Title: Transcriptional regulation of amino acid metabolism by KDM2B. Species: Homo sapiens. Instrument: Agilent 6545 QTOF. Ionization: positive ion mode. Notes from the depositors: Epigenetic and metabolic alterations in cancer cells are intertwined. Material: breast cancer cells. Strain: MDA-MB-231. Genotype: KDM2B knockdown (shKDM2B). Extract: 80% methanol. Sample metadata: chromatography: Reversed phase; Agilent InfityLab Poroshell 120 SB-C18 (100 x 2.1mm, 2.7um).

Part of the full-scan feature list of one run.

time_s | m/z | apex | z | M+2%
12 | 444.458 | 2.1e5 | - | -
29 | 136.021 | 2.2e5 | - | -
54 | 179.971 | 1.6e5 | - | -
58 | 125.039 | 2.8e5 | - | -
58 | 302.139 | 1.8e5 | - | -
58 | 303.147 | 1.6e5 | - | -
59 | 307.652 | 1.4e6 | 1 | -
59 | 246.089 | 3.6e5 | - | -
59 | 245.081 | 3.6e5 | - | -
60 | 200.765 | 6.0e5 | 3 | -
60 | 102.617 | 6.0e5 | - | -
60 | 183.141 | 5.4e5 | 2 | -
60 | 343.144 | 4.2e5 | 2 | -
60 | 136.602 | 1.9e5 | - | -
61 | 145.607 | 1.3e6 | - | -
61 | 174.136 | 1.2e6 | 2 | -
61 | 271.197 | 6.0e5 | - | -
61 | 325.627 | 5.9e5 | 2 | -
61 | 230.117 | 4.7e5 | - | -
61 | 287.175 | 3.1e5 | - | -
61 | 85.591 | 2.1e5 | - | -
62 | 234.960 | 1.4e6 | 1 | 17
62 | 291.639 | 1.0e6 | 2 | -
62 | 262.992 | 6.0e5 | - | -
62 | 328.120 | 5.7e5 | 1 | 27
62 | 330.930 | 4.9e5 | - | -
62 | 344.946 | 4.5e5 | 1 | -
62 | 200.972 | 4.3e5 | - | -
62 | 263.941 | 4.1e5 | - | -
62 | 344.097 | 3.8e5 | - | -
62 | 348.940 | 3.4e5 | - | -
62 | 94.104 | 3.4e5 | - | -
62 | 144.947 | 3.0e5 | - | -
62 | 217.950 | 2.8e5 | - | -
62 | 442.877 | 2.8e5 | - | -
62 | 180.040 | 2.8e5 | - | -
62 | 277.956 | 2.6e5 | - | -
62 | 300.974 | 2.1e5 | - | -
62 | 216.137 | 2.0e5 | - | -
62 | 249.976 | 2.0e5 | - | -
